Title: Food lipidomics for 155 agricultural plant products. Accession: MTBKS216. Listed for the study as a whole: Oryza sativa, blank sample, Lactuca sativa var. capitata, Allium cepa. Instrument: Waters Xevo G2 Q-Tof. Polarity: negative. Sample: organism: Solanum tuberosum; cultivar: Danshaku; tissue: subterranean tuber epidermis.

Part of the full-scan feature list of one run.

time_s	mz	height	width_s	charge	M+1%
654	288.754	2.1e2	1	-	-
654	142.885	1.8e2	4	-	-
655	109.047	2.6e2	2	-	-
655	691.439	1.1e2	2	-	-
655	377.273	3.1e2	2	-	-
655	121.040	1.5e2	3	-	-
655	187.940	4.0e2	3	-	-
655	182.841	1.9e2	2	-	-
655	138.022	1.2e2	2	-	-
656	693.451	1.9e2	1	-	-
656	672.472	1.1e2	2	-	-
656	139.006	1.4e2	2	-	-
656	146.964	4.3e2	3	-	-
656	671.471	3.4e2	2	-	-
656	245.949	1.6e2	2	-	-
656	134.044	1.2e2	2	-	-
657	100.930	4.7e2	2	-	-
657	187.944	5.1e2	1	-	-
657	221.844	2.6e2	1	-	-
657	122.035	1.2e2	2	-	-
658	197.803	3.6e2	2	-	-
658	119.950	1.4e2	2	-	-
659	144.883	2.4e2	1	-	-
659	144.880	4.8e2	4	-	-
659	160.843	1.2e2	2	-	-
659	146.876	2.7e2	1	-	-
659	158.975	4.7e2	7	-	-
659	344.182	3.8e2	1	-	-
659	319.230	1.8e2	2	-	-
660	318.723	1.5e2	2	-	-
660	136.051	1.3e2	3	-	-
660	243.899	2.2e2	2	-	-
661	139.006	1.7e2	2	-	-
661	162.841	1.1e2	2	-	-
661	124.049	2.3e2	1	-	-
661	694.459	1.1e2	2	-	-
662	101.934	2.0e2	3	-	-
662	119.948	1.8e2	5	-	-
662	189.859	2.2e2	1	-	-
662	669.453	1.8e2	2	-	-
663	142.882	2.9e2	8	-	-
663	219.849	2.6e2	1	-	-
663	319.228	2.0e2	1	-	-
663	107.027	3.2e2	1	-	-
663	695.459	4.1e2	2	-	-
663	121.042	1.4e2	2	-	-
664	137.036	4.7e2	2	-	-
664	485.274	2.2e2	2	-	-
664	120.055	1.2e2	2	-	-
664	180.862	1.4e2	2	-	-
664	288.754	3.0e2	2	-	-
664	324.710	2.6e2	1	-	-
664	187.942	1.9e2	2	-	-
664	144.882	5.2e2	2	-	-
664	696.471	1.8e2	3	-	-
665	195.809	3.1e2	2	-	-
666	693.448	3.7e2	2	-	-
666	115.922	1.8e2	2	-	-
666	695.454	1.8e2	2	-	-
666	106.038	2.2e2	2	-	-
666	182.840	2.0e2	3	-	-
666	221.840	1.9e2	1	-	-
667	195.812	3.9e2	3	-	-
667	672.471	1.7e2	2	-	-
667	123.055	1.5e2	3	-	-
668	119.949	2.5e2	2	-	-
668	162.842	1.3e2	3	-	-
668	139.007	1.5e2	5	-	-
668	156.897	3.0e2	2	-	-
668	107.030	1.5e2	2	-	-
668	199.808	2.2e2	2	-	-
668	318.722	1.7e2	3	-	-
668	207.041	1.2e2	2	-	-
669	162.890	1.5e2	2	-	-
669	109.037	5.5e2	3	-	-
669	142.879	2.6e2	2	-	-
670	756.448	1.3e2	3	-	-
670	146.964	4.8e2	2	-	-
670	124.055	2.0e2	2	-	-
671	322.712	4.8e2	2	-	-
671	324.715	2.4e2	4	-	-
671	322.717	3.3e2	3	-	-
671	123.058	1.6e2	2	-	-
671	146.882	1.4e2	3	-	-
672	197.809	3.1e2	3	-	-
672	138.021	1.7e2	2	-	-
672	318.722	1.7e2	1	-	-
672	101.935	2.6e2	1	-	-
672	696.468	1.5e2	4	-	-
672	197.807	3.5e2	3	-	-
672	142.883	3.3e2	2	-	-
672	146.878	2.0e2	2	-	-
673	221.842	2.8e2	2	-	-
673	286.756	1.9e2	2	-	-
673	160.055	1.5e2	1	-	-
673	257.821	1.2e2	1	-	-
673	187.945	1.1e2	2	-	-
673	146.968	4.9e2	1	-	-
673	243.897	2.2e2	2	-	-
673	300.208	1.4e2	4	-	-
674	485.282	3.6e2	2	-	-
674	199.801	2.1e2	1	-	-
674	134.036	1.3e2	1	-	-
674	669.444	1.2e2	2	-	-
674	146.965	4.6e2	3	-	-
674	197.811	3.8e2	2	-	-
674	124.052	2.2e2	1	-	-
674	107.025	1.9e2	4	-	-
675	299.200	5.6e2	3	-	-
675	195.816	2.8e2	2	-	-
675	320.716	4.4e2	12	-	-
675	255.824	1.4e2	3	-	-
675	322.715	4.1e2	5	-	-
675	695.473	4.0e2	2	-	-
675	142.877	2.7e2	2	-	-
676	144.881	3.5e2	4	-	-
676	187.940	2.1e2	3	-	-
676	300.202	1.6e2	2	-	-
677	671.464	3.7e2	2	-	-
677	182.839	1.9e2	1	-	-
677	195.809	2.8e2	3	-	-
678	693.449	2.4e2	3	-	-
678	231.933	1.7e2	5	-	-
678	138.019	1.4e2	2	-	-
678	137.038	1.6e2	1	-	-
679	219.846	2.4e2	1	-	-
679	221.841	2.1e2	2	-	-
679	121.041	1.3e2	2	-	-
679	134.036	1.8e2	3	-	-
679	219.848	5.2e2	2	-	-
679	119.947	1.4e2	2	-	-
679	672.474	2.4e2	3	-	-
680	695.461	4.6e2	5	-	-
680	136.053	2.1e2	2	-	-
680	130.041	1.9e2	2	-	-
680	101.934	1.5e2	2	-	-
681	255.825	1.5e2	2	-	-
682	257.817	2.7e2	2	-	-
682	320.717	3.6e2	1	-	-
682	160.893	1.2e2	2	-	-
683	121.045	2.0e2	2	-	-
683	696.460	1.7e2	1	-	-
683	195.810	2.2e2	3	-	-
683	157.930	1.3e2	2	-	-
683	315.196	1.9e2	2	-	-
683	697.483	1.9e2	1	-	-
683	322.718	4.6e2	6	-	-
683	695.466	4.1e2	4	-	-
684	158.977	5.6e2	4	-	-
684	119.945	1.2e2	4	-	-
685	219.847	3.1e2	1	-	-
685	106.038	1.1e2	1	-	-
685	197.809	3.9e2	6	-	-
685	288.752	1.7e2	2	-	-
685	146.968	3.3e2	1	-	-
685	124.056	1.2e2	3	-	-
685	219.843	3.7e2	2	-	-
685	136.051	2.4e2	4	-	-
685	182.836	1.3e2	4	-	-
686	169.879	2.0e2	2	-	-
686	243.897	1.8e2	2	-	-
686	134.036	1.7e2	1	-	-
686	123.058	1.7e2	1	-	-
686	671.464	3.4e2	2	-	-
687	485.278	2.6e2	2	-	-
687	322.717	3.0e2	3	-	-
687	187.941	1.9e2	1	-	-
687	107.025	1.7e2	1	-	-
688	695.459	4.8e2	2	-	-
688	201.953	2.0e2	2	-	-
688	319.233	1.7e2	3	-	-
688	324.712	1.7e2	2	-	-
688	432.634	1.2e2	2	-	-
688	693.454	2.0e2	2	-	-
688	195.813	3.1e2	1	-	-
688	221.840	2.3e2	2	-	-
689	693.440	3.0e2	2	-	-
689	697.488	1.8e2	3	-	-
689	255.828	1.3e2	3	-	-
689	243.897	2.5e2	3	-	-
689	162.890	2.5e2	2	-	-
689	695.463	3.6e2	1	-	-
689	162.063	1.1e2	2	-	-
690	142.883	3.7e2	2	-	-
690	137.037	1.2e2	2	-	-
691	300.201	1.2e2	2	-	-
691	195.812	3.1e2	2	-	-
691	130.993	1.6e2	2	-	-
691	696.460	1.4e2	2	-	-
692	144.881	4.2e2	3	-	-
692	161.894	2.9e2	2	-	-
692	146.967	4.4e2	2	-	-
692	322.723	3.0e2	2	-	-
692	261.890	1.7e2	2	-	-
692	106.039	1.9e2	3	-	-
693	693.453	2.4e2	2	-	-
693	320.718	3.0e2	4	-	-
693	286.753	1.9e2	2	-	-
693	121.041	1.6e2	2	-	-
694	344.189	1.4e2	3	-	-
694	160.892	1.5e2	2	-	-
694	148.050	2.7e2	2	-	-
694	672.466	2.2e2	1	-	-
694	199.805	1.8e2	5	-	-
694	139.005	1.1e2	1	-	-
694	100.938	5.1e2	2	-	-
695	187.945	2.2e2	2	-	-
695	221.842	2.4e2	4	-	-
695	112.988	2.2e2	3	-	-
695	695.464	3.3e2	1	-	-
696	144.879	4.8e2	2	-	-
696	224.902	3.2e2	1	-	-
696	137.030	1.2e2	3	-	-
696	320.722	4.5e2	2	-	-
696	158.896	1.6e2	1	-	-
696	119.947	1.4e2	4	-	-
697	136.054	1.6e2	3	-	-
697	699.500	1.4e2	1	-	-
697	219.844	2.3e2	1	-	-
698	299.206	4.8e2	3	-	-
698	197.810	3.3e2	2	-	-
698	123.057	1.7e2	8	-	-
698	142.880	4.5e2	2	-	-
698	136.047	1.6e2	2	-	-
698	130.995	1.2e2	1	-	-
698	322.712	3.8e2	2	-	-
699	144.884	3.6e2	5	-	-
699	134.033	1.4e2	1	-	-
699	243.902	1.3e2	3	-	-
699	257.818	3.6e2	2	-	-
699	159.979	1.7e2	2	-	-
699	199.802	1.2e2	2	-	-
699	121.029	1.7e2	3	-	-
699	734.475	1.1e2	3	-	-
700	197.811	4.6e2	2	-	-
700	216.875	1.5e2	3	-	-
700	219.844	4.5e2	2	-	-
701	146.965	4.2e2	4	-	-
701	320.720	4.0e2	5	-	-
701	144.878	2.6e2	2	-	-
701	257.817	1.4e2	1	-	-
701	130.041	1.2e2	2	-	-
702	106.042	2.1e2	2	-	-
702	756.449	1.4e2	2	-	-
702	669.452	1.3e2	3	-	-
702	119.949	3.1e2	1	-	-
702	326.714	1.6e2	2	-	-
702	322.715	4.2e2	4	-	-
702	243.905	1.8e2	3	-	-
703	109.042	5.0e2	3	-	-
703	189.863	1.5e2	4	-	-
703	299.201	5.6e2	3	-	-
703	494.109	1.6e2	1	-	-
703	160.887	1.4e2	2	-	-
703	157.928	1.3e2	3	-	-
703	430.628	2.2e2	2	-	-
703	299.206	5.5e2	2	-	-
704	693.455	2.2e2	3	-	-
704	320.710	2.4e2	3	-	-
705	142.884	2.9e2	5	-	-
705	122.035	1.4e2	2	-	-
705	322.719	3.0e2	2	-	-
705	293.184	1.2e2	2	-	-
705	201.959	1.1e2	3	-	-
706	299.201	5.2e2	1	-	-
706	319.230	2.0e2	3	-	-
706	695.454	2.1e2	3	-	-
706	137.036	1.6e2	2	-	-
706	146.879	1.6e2	2	-	-
706	121.036	1.3e2	2	-	-
706	197.811	2.4e2	2	-	-
706	318.722	1.7e2	2	-	-
707	243.896	2.9e2	1	-	-
707	138.027	2.3e2	2	-	-
707	195.813	3.8e2	4	-	-
707	146.970	3.4e2	2	-	-
707	133.046	1.1e2	2	-	-
707	180.863	2.2e2	2	-	-
708	136.051	2.1e2	2	-	-
708	672.480	2.1e2	2	-	-
708	300.220	1.1e2	2	-	-
708	143.957	3.9e2	2	-	-
708	219.846	2.3e2	3	-	-
708	324.716	2.2e2	2	-	-
708	107.024	1.5e2	3	-	-
708	144.882	2.9e2	3	-	-
709	158.979	5.1e2	1	-	-
709	160.895	1.3e2	2	-	-
709	137.011	1.1e2	2	-	-
709	162.896	1.2e2	2	-	-
709	164.837	2.2e2	1	-	-
710	119.946	1.7e2	2	-	-
710	127.051	1.4e2	2	-	-
710	134.035	2.1e2	2	-	-
710	109.041	4.3e2	4	-	-
710	695.460	3.9e2	4	-	-
710	162.893	1.5e2	2	-	-
710	139.008	1.9e2	2	-	-
711	669.442	1.5e2	2	-	-
711	265.150	1.4e2	2	-	-
711	324.713	2.0e2	1	-	-
711	669.455	1.4e2	2	-	-
712	694.464	1.4e2	3	-	-
713	142.881	3.5e2	3	-	-
713	130.040	2.2e2	1	-	-
713	162.896	1.4e2	2	-	-
714	231.929	2.0e2	4	-	-
714	159.978	1.6e2	3	-	-
714	124.051	3.1e2	1	-	-
714	257.824	1.5e2	4	-	-
714	319.230	1.3e2	1	-	-
714	428.638	1.4e2	1	-	-
714	199.100	1.1e2	1	-	-
715	696.467	2.0e2	1	-	-
715	138.016	1.4e2	2	-	-
715	144.884	3.4e2	2	-	-
715	142.884	2.6e2	3	-	-
715	300.208	2.1e2	1	-	-
716	136.052	1.9e2	2	-	-
716	695.458	3.2e2	1	-	-
716	107.023	1.2e2	2	-	-
716	195.813	2.1e2	2	-	-
716	187.945	2.0e2	1	-	-
717	324.709	1.6e2	2	-	-
717	124.049	2.6e2	2	-	-
717	182.836	1.6e2	3	-	-
717	197.806	3.5e2	5	-	-
717	134.037	2.7e2	2	-	-
717	671.471	4.3e2	2	-	-
717	201.960	1.6e2	1	-	-
717	485.278	1.5e2	2	-	-
718	158.976	5.2e2	11	-	-
718	243.903	2.0e2	3	-	-
718	119.947	2.8e2	1	-	-
718	430.624	1.1e2	2	-	-
718	219.846	3.1e2	5	-	-
718	162.839	1.8e2	2	-	-
718	142.884	2.2e2	3	-	-
719	221.841	2.7e2	4	-	-
719	107.025	2.3e2	5	-	-
719	106.041	1.8e2	3	-	-
719	157.929	1.6e2	3	-	-
719	299.196	4.9e2	2	-	-
719	136.049	1.9e2	2	-	-
719	162.893	1.9e2	3	-	-
719	187.943	1.4e2	2	-	-
719	494.108	3.8e2	1	-	-
719	485.281	1.3e2	1	-	-
719	121.034	1.1e2	2	-	-
720	199.801	1.8e2	2	-	-
720	696.471	1.5e2	4	-	-
720	300.204	1.6e2	2	-	-
720	322.718	3.8e2	5	-	-
720	124.051	2.4e2	2	-	-
721	127.050	1.4e2	2	-	-
721	142.886	2.7e2	3	-	-
721	119.947	1.8e2	2	-	-
721	148.054	1.6e2	2	-	-
721	121.040	2.6e2	1	-	-
722	139.008	2.0e2	1	-	-
722	219.845	2.8e2	2	-	-
722	430.629	2.5e2	2	-	-
723	195.811	2.6e2	2	-	-
723	197.805	2.2e2	2	-	-
723	200.948	1.1e2	2	-	-
723	695.466	4.1e2	8	-	-
723	318.722	1.5e2	3	-	-
724	322.712	3.8e2	3	-	-
724	197.810	3.7e2	2	-	-
724	320.718	3.7e2	2	-	-
724	231.931	1.8e2	1	-	-
724	162.834	1.1e2	2	-	-
724	158.971	5.2e2	3	-	-
724	187.937	1.9e2	1	-	-
725	127.049	1.6e2	2	-	-
725	219.849	2.8e2	3	-	-
725	320.713	3.6e2	3	-	-
725	123.059	1.8e2	2	-	-
725	322.717	3.4e2	2	-	-
726	221.844	2.0e2	1	-	-
726	157.930	1.7e2	3	-	-
726	112.997	1.1e2	1	-	-
727	243.898	3.4e2	4	-	-
727	324.721	1.2e2	2	-	-
728	106.041	1.8e2	3	-	-
728	148.056	1.6e2	2	-	-
728	107.028	1.5e2	2	-	-
728	142.881	2.5e2	1	-	-
728	199.804	1.9e2	4	-	-
728	174.859	1.8e2	1	-	-
729	146.967	4.2e2	5	-	-
729	110.037	2.2e2	2	-	-
730	318.719	1.4e2	3	-	-
730	243.904	3.0e2	1	-	-
730	197.809	2.9e2	1	-	-
731	137.029	2.1e2	3	-	-
731	320.723	2.7e2	3	-	-
731	121.040	2.3e2	3	-	-
731	119.947	2.2e2	2	-	-
731	136.051	1.6e2	2	-	-
